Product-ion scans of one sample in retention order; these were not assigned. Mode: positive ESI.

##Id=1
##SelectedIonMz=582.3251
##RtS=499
m/z	height
144.0784	3054
156.0744	1672
158.0957	505
170.0999	873
173.1316	793
187.1216	1282
188.1066	6113
199.1143	1228
200.1030	3584
201.1220	380
217.1321	10000
//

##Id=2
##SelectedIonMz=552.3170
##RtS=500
m/z	height
120.0809	582
128.1074	468
129.1013	506
143.0817	301
144.0779	547
158.0950	3616
166.0880	609
170.0951	7524
173.1283	10000
187.1222	6411
201.1226	8989
265.1542	436
366.2021	5249
//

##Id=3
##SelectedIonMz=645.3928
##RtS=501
m/z	height
144.0777	925
158.0939	2264
170.0965	7920
187.1224	10000
213.1212	544
459.2243	533
459.2908	533
645.3973	3787
//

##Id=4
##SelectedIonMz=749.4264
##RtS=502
m/z	height
170.0911	3523
187.1219	10000
373.2412	338
527.3178	9277
//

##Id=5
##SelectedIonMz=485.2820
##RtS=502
m/z	height
143.0805	704
144.0817	412
144.1006	1059
155.0694	732
158.0931	5117
168.0827	381
170.0957	10000
171.0981	1218
187.1220	7979
236.0575	602
281.1499	2959
299.1657	509
299.1999	509
444.0407	620
//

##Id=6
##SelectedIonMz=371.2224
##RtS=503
m/z	height
73.0485	3528
170.0957	1320
171.0907	1772
185.1079	1505
248.9873	2079
250.9698	5083
265.0168	1096
266.9991	10000
269.1067	2174
281.0544	1840
283.1247	1691
285.1381	2974
328.1840	1542
355.0698	4880
//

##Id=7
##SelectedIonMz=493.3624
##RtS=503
m/z	height
143.0691	594
144.0746	801
155.0701	374
158.0948	5864
168.0822	1014
170.0957	10000
187.1237	6865
307.1673	1858
475.1727	485
//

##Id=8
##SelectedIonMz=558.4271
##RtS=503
m/z	height
144.0785	375
158.0983	4045
159.1018	1290
159.1145	788
170.0974	8862
171.0996	3452
187.1243	10000
188.1252	4060
512.1393	707
//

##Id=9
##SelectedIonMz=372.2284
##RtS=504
m/z	height
73.0483	3606
130.0620	2452
170.0950	2163
250.9632	2239
251.9661	3120
266.0194	2104
266.9926	5513
268.0007	10000
281.0479	1854
284.1261	2072
285.1262	2490
286.1388	3928
356.0733	4290
372.2245	3201
//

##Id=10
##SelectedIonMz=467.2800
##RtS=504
m/z	height
143.0734	308
156.0720	321
158.0960	4043
159.0905	649
159.0987	2595
160.1048	488
170.0959	10000
171.1025	5200
172.1051	4724
187.1245	3694
188.1272	4058
189.1310	2476
267.0053	420
279.0995	2148
//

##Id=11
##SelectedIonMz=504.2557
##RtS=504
m/z	height
143.0759	706
144.0801	984
155.0728	1249
158.0933	4634
159.1022	578
168.0783	594
170.0960	10000
171.0978	1379
187.1235	8315
188.1366	471
317.1663	1428
318.1573	409
318.1889	1227
466.1513	495
//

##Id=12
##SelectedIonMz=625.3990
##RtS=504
m/z	height
70.0630	377
116.0709	936
170.0927	470
213.1220	10000
240.1290	649
439.2898	2546
439.3083	585
//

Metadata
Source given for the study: vinegar
Acquired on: Agilent 5977B,  TripleTOF5600
Sample: material: commercial vinegar
Dataset: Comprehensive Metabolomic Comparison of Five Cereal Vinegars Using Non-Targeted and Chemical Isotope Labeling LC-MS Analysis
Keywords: GC-MS, LC-MS
